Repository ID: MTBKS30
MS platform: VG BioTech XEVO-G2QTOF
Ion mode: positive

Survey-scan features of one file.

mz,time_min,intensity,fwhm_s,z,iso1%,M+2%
487.121,2.96,7.8e2,2,-,-,-
549.155,2.96,6.7e2,1,-,-,-
467.109,2.96,6.5e2,2,-,-,-
223.132,2.96,5.2e2,2,-,-,-
227.128,2.97,8.1e2,2,-,-,-
708.195,2.97,7.2e2,2,-,-,-
773.222,2.97,5.3e2,1,-,-,-
181.049,2.97,1.1e3,2,-,-,-
205.122,2.97,8.3e2,2,-,-,-
135.044,2.97,5.2e2,4,-,-,-
139.039,2.97,5.3e2,4,-,-,-
387.153,2.97,8.8e2,3,1,39,-
337.089,2.97,8.3e2,2,-,-,-
516.123,2.97,5.6e2,2,-,-,-
130.966,2.98,6.7e2,1,-,-,-
273.067,2.98,5.4e2,2,-,-,-
337.095,2.98,6.9e2,1,-,-,-
353.085,2.98,1.2e3,2,-,-,-
705.149,2.98,5.5e2,1,-,-,-
531.151,2.99,8.1e2,3,1,32,-
708.174,2.99,5.8e2,1,-,-,-
341.134,2.99,5.3e2,0,-,-,-
355.113,2.99,7.5e2,1,1,40,-
693.189,2.99,5.5e2,2,-,-,-
153.054,2.99,8.6e2,3,-,-,-
649.204,2.99,1.3e3,1,-,-,-
705.175,3.00,9.4e2,1,-,-,-
273.057,3.00,8.0e2,2,-,-,-
147.044,3.00,7.7e2,2,-,-,-
595.166,3.00,5.4e2,2,-,-,-
225.148,3.01,9.6e2,2,-,-,-
365.133,3.01,6.2e2,1,-,-,-
518.132,3.01,5.5e2,1,1,29,-
313.072,3.01,5.2e2,2,1,21,-
535.139,3.02,1.2e3,2,-,-,-
710.216,3.02,8.5e2,1,-,-,-
595.257,3.02,8.6e2,3,-,-,-
447.112,3.02,8.5e2,3,-,-,-
471.122,3.02,5.3e2,3,-,-,-
711.204,3.02,5.2e2,1,-,-,-
417.151,3.03,7.7e2,1,-,-,-
499.139,3.03,7.2e2,1,-,-,-
535.149,3.03,1.1e3,2,-,-,-
649.209,3.03,9.0e2,0,-,-,-
209.154,3.03,8.9e2,2,-,-,-
273.059,3.03,7.1e2,1,-,-,-
225.152,3.03,6.9e2,0,-,-,-
580.212,3.03,5.8e2,3,-,-,-
318.154,3.03,1.4e3,3,-,-,-
692.183,3.03,8.9e2,1,-,-,-
493.214,3.03,5.6e2,2,-,-,-
130.966,3.03,5.5e2,2,-,-,-
523.203,3.03,5.5e2,1,-,-,-
523.188,3.03,9.9e2,1,1,23,-
295.056,3.03,6.6e2,1,1,16,-
206.081,3.03,1.3e3,2,-,-,-
668.235,3.03,8.9e2,2,-,-,-
499.131,3.03,5.9e2,1,-,-,-
708.184,3.03,5.5e2,1,-,-,-
261.131,3.03,5.3e2,3,-,-,-
515.126,3.04,1.1e3,1,-,-,-
266.158,3.04,5.9e2,2,-,-,-
197.080,3.04,1.4e3,2,1,14,-
365.138,3.04,1.0e3,2,-,-,-
177.054,3.04,5.8e2,4,-,-,-
347.126,3.04,1.2e3,2,-,-,-
149.074,3.04,1.1e3,3,-,-,-
762.114,3.04,6.1e2,1,-,-,-
454.022,3.04,5.3e2,1,-,-,-
443.222,3.04,5.2e2,1,-,-,-
149.072,3.04,7.4e2,1,-,-,-
353.093,3.04,5.3e2,1,-,-,-
443.227,3.05,8.5e2,2,1,23,-
301.034,3.05,6.3e2,1,-,-,-
265.152,3.05,1.6e3,1,-,-,-
301.039,3.05,7.9e2,2,-,-,-
728.165,3.05,6.6e2,2,-,-,-
543.131,3.05,6.4e2,1,2,72,-
955.292,3.05,1.2e3,2,1,55,-
913.208,3.05,8.0e2,1,-,-,-
454.170,3.05,5.8e2,2,-,-,-
762.100,3.06,5.8e2,3,-,-,-
190.049,3.06,7.6e2,4,-,-,-
401.159,3.06,5.7e2,1,-,-,-
377.081,3.06,8.4e2,2,-,-,-
401.166,3.06,7.8e2,1,-,-,-
708.179,3.06,7.0e2,1,-,-,-
914.187,3.06,6.2e2,1,-,-,-
354.092,3.06,6.1e2,3,-,-,-
955.281,3.07,8.8e2,2,-,-,-
1090.246,3.07,5.7e2,2,-,-,-
323.050,3.07,5.3e2,1,-,-,-
515.117,3.07,1.7e3,3,-,-,-
1116.193,3.07,1.6e3,2,-,-,-
358.112,3.07,5.4e2,1,-,-,-
913.198,3.07,1.3e3,4,2,87,-
175.148,3.07,9.1e2,3,-,-,-
323.056,3.07,5.6e2,1,-,-,-
395.056,3.07,6.6e2,2,-,-,-
499.122,3.08,1.2e3,2,-,-,-
